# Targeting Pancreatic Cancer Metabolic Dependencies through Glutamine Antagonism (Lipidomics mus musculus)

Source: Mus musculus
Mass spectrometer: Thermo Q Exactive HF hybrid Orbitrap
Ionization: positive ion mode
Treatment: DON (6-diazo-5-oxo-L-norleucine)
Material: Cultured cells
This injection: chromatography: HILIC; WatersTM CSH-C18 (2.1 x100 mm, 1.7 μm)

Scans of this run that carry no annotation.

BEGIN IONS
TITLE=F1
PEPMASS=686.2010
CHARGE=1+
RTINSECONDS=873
61.0111 26
73.0476 164
91.0579 401
114.0737 199
167.0555 84
225.0441 64
227.0215 34
239.0955 73
285.0091 58
287.0096 29
299.0617 42
357.0672 32
359.0281 112
360.0304 54
361.0266 79
429.0908 32
431.0884 92
686.2031 999
END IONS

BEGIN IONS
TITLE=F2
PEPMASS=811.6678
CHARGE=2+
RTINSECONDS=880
60.0816 67
71.0738 94
86.0971 398
98.9846 124
104.1078 42
125.0001 235
146.9820 59
184.0735 999
811.6744 547
END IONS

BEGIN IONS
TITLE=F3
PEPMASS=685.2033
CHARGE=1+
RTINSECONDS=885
73.0475 215
91.0579 518
92.0571 48
114.0736 279
167.0553 137
225.0425 101
226.0430 55
227.0234 57
239.0954 79
240.0946 44
285.0068 56
303.8156 67
356.0696 49
359.0277 130
360.0285 119
429.0861 48
430.0876 88
685.2051 999
END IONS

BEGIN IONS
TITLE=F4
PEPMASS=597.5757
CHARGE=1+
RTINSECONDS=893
58.0344 27
59.0612 999
60.0645 63
144.8103 29
END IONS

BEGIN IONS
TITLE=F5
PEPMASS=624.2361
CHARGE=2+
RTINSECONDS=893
73.0475 272
91.0579 633
114.0737 289
149.0457 91
167.0557 318
190.0711 99
209.0111 84
221.0842 183
225.0431 588
227.0223 195
239.0949 999
295.1037 362
299.0619 218
313.1141 86
369.1229 307
443.1381 107
607.2083 186
624.2378 474
END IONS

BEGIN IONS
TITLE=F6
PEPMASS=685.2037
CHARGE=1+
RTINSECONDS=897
73.0477 199
91.0580 493
92.0569 38
114.0738 262
149.0457 36
167.0555 115
225.0433 127
226.0439 38
227.0228 60
239.0955 72
285.0105 45
299.0627 38
300.0637 39
359.0286 151
360.0281 152
429.0887 72
430.0912 112
685.2051 999
END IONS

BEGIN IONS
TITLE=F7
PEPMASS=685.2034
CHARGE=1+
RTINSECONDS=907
73.0475 236
75.0267 43
91.0581 484
114.0737 238
167.0554 130
168.0553 63
225.0432 96
226.0431 57
227.0229 82
239.0956 72
268.9769 47
286.0101 51
359.0285 179
360.0289 134
429.0877 46
430.0873 130
537.1140 43
685.2047 999
END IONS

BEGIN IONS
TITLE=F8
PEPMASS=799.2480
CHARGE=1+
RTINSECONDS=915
59.0612 999
102.0911 23
END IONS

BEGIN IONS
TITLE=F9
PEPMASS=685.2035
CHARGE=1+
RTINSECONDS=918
73.0474 199
91.0580 459
92.0567 34
114.0736 270
167.0559 104
225.0424 83
227.0216 41
239.0965 66
268.9786 39
286.0093 32
300.0589 42
342.9977 41
356.0684 30
359.0291 112
360.0299 103
429.0883 40
430.0899 119
685.2043 999
END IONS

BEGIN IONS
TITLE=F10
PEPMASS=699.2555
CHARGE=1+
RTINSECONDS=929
73.0475 495
91.0581 999
114.0738 460
167.0554 639
225.0427 815
226.0444 340
227.0227 301
239.0955 896
240.0940 502
295.1052 337
296.1045 288
299.0619 349
300.0645 205
303.8148 187
369.1237 257
370.1228 406
682.2210 154
699.2556 831
END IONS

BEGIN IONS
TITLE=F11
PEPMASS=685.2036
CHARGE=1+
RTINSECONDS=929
73.0474 183
91.0580 456
97.9662 32
114.0738 217
149.0439 35
167.0551 95
225.0424 66
227.0221 66
239.0952 69
285.0089 65
299.0629 37
326.3906 31
359.0270 116
360.0282 101
429.0914 61
430.0870 114
685.2050 999
END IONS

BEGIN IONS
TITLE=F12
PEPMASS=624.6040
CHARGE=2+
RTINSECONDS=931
59.0612 999
303.8222 22
END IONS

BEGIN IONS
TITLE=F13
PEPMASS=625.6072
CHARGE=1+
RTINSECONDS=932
59.0612 999
60.0645 53
230.8354 22
END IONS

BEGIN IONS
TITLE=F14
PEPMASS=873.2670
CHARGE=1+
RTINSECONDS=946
69.3410 799
75.3354 920
117.6477 957
131.4017 988
146.7339 878
199.0768 999
199.6180 960
292.0982 931
END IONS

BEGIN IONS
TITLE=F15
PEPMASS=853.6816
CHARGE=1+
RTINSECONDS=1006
60.4659 632
75.3458 610
82.1787 558
123.8191 567
166.3687 553
303.8203 999
END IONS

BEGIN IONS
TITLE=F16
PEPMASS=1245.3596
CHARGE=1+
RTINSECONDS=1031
140.9966 739
363.2540 683
368.7238 624
829.4384 691
840.0237 999
END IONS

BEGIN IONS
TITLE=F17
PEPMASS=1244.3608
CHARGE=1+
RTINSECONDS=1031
86.1780 781
91.9318 774
130.5500 716
153.7750 904
948.3947 999
1027.4233 863
END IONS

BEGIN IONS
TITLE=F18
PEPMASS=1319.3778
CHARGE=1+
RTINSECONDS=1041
264.7277 832
303.2825 947
561.3587 848
732.7672 963
944.8738 999
974.5927 879
END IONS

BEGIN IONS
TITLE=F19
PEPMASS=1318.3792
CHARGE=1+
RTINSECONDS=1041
105.3608 622
303.8163 999
401.6003 727
495.3316 749
END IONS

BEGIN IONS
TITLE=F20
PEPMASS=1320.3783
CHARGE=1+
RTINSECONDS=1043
166.0767 293
183.1669 268
303.8645 999
380.6516 301
606.1179 305
END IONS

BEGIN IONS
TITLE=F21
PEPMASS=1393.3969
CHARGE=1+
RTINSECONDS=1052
112.8577 747
248.8101 658
335.0284 687
467.0658 896
1393.3904 999
END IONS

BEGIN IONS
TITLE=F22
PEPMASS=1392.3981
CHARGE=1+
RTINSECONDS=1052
139.9187 470
302.9662 448
337.0869 461
343.4032 427
941.3248 480
1185.1396 547
1283.8422 551
1392.3978 999
END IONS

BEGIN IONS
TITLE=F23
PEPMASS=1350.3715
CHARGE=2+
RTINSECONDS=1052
149.0455 40
167.0554 138
221.0839 47
225.0427 158
227.0226 73
239.0948 175
267.0007 47
268.9791 42
285.0092 106
299.0613 217
344.9763 61
355.0686 131
359.0269 106
418.9960 38
429.0884 168
503.1068 91
1333.3369 54
1350.3718 999
END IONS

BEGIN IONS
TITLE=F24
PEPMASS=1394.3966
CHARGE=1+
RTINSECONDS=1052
124.5608 797
265.7813 807
348.3321 762
1394.4149 999
END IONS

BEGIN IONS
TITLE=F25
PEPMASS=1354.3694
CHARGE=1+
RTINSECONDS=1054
167.0554 131
299.0598 84
559.5605 83
1337.3292 99
1354.3705 999
END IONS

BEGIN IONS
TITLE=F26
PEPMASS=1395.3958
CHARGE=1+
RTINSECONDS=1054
177.4036 726
258.7488 879
467.1855 863
860.6827 999
END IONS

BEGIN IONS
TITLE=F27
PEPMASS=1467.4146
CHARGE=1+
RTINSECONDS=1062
106.1197 831
119.9273 756
300.2224 850
318.6970 882
763.2162 912
893.2817 914
944.7294 999
END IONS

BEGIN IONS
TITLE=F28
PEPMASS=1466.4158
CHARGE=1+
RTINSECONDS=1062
305.3571 822
817.6523 999
1253.3540 879
END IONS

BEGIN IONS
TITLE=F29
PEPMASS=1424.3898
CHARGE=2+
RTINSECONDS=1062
149.0455 36
167.0554 138
190.0719 37
221.0852 36
225.0428 139
227.0230 54
239.0945 195
267.0001 57
285.0113 71
299.0612 181
342.9977 30
344.9787 56
355.0702 137
359.0284 74
429.0894 160
503.1052 124
1407.3588 59
1424.3916 999
END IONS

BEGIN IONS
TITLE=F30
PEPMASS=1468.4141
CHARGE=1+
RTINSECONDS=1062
125.8628 540
243.8125 538
1468.3949 999
END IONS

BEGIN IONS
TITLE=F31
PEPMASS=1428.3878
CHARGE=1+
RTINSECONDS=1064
167.0561 66
225.0422 52
227.0214 43
239.0949 90
248.2423 47
299.0609 103
300.0625 58
333.8666 45
350.0883 47
485.1450 41
507.0931 43
1018.7925 43
1428.3932 999
END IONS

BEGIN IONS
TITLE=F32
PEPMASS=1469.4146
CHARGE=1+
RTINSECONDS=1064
132.8392 627
168.6208 651
303.8642 999
END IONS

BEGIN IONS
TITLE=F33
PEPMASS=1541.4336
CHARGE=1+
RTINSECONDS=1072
153.7810 739
196.5140 553
299.2904 671
1541.4169 999
END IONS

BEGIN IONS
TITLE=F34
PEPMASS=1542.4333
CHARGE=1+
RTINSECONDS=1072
266.8418 765
293.1968 993
518.8840 930
542.6927 908
672.2603 999
685.9780 919
1542.4438 995
END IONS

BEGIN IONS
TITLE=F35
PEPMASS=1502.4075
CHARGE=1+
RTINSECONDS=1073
167.0558 73
170.5025 55
171.6718 55
225.0442 57
239.0948 118
299.0623 107
482.2455 59
1502.4052 999
END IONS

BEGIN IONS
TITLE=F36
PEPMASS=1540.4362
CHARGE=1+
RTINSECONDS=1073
142.1022 362
151.5071 406
303.8665 999
682.0619 417
731.8649 436
END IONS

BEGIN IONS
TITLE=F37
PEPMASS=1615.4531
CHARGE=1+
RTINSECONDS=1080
141.2890 879
508.5828 999
END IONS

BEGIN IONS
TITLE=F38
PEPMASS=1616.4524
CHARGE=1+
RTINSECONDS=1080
145.6040 733
164.2104 572
273.5190 609
285.6052 628
326.2691 608
385.6510 620
1219.5724 841
1616.4369 999
END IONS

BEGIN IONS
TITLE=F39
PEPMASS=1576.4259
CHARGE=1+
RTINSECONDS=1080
167.0546 98
225.0434 91
239.0951 84
240.0962 28
266.9991 39
285.0096 28
299.0607 104
300.0641 31
301.0595 35
355.0698 62
356.0723 29
357.0670 35
429.0886 57
430.0891 37
503.1118 30
504.1095 30
1559.4031 51
1576.4277 999
END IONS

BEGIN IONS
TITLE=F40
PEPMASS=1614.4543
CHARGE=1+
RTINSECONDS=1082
136.3944 419
303.8180 999
382.8455 381
END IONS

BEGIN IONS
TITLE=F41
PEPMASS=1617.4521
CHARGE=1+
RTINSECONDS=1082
365.1189 943
435.2819 903
1425.5148 999
END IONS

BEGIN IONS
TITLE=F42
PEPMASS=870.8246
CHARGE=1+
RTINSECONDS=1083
82.3466 367
112.5571 426
121.7472 410
303.8195 999
806.5380 468
END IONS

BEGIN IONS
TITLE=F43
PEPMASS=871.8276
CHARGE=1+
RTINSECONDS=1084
90.0031 450
303.8166 999
381.9535 476
423.8220 559
491.5760 495
705.3821 555
END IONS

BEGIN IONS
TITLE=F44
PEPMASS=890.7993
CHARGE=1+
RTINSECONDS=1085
82.5371 910
216.3913 991
262.2990 889
769.7306 999
END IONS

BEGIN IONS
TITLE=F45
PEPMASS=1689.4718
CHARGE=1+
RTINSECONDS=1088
204.4794 481
235.2307 463
253.8303 531
356.8048 518
533.8907 559
1171.6807 485
1689.4673 999
END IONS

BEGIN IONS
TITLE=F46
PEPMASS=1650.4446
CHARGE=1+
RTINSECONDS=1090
117.6221 35
124.9289 33
167.0550 95
176.6103 39
190.0716 60
225.0423 72
239.0938 108
285.0085 63
299.0592 73
300.0596 52
355.0693 40
429.0880 81
430.0893 47
1633.3796 51
1650.4434 999
END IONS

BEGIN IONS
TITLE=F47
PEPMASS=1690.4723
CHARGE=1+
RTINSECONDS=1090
126.1310 860
141.6490 934
278.2191 978
290.5961 919
342.2732 854
521.9956 999
1323.5835 979
1546.0322 990
END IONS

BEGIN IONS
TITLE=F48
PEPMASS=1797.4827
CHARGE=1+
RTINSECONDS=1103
167.0556 86
225.0433 125
226.0423 33
227.0229 32
239.0961 99
240.0969 40
266.9990 30
268.9781 26
283.0324 41
285.0096 35
299.0625 113
300.0626 37
303.8148 35
355.0720 39
429.0921 40
503.1086 47
1780.4650 26
1797.4845 999
END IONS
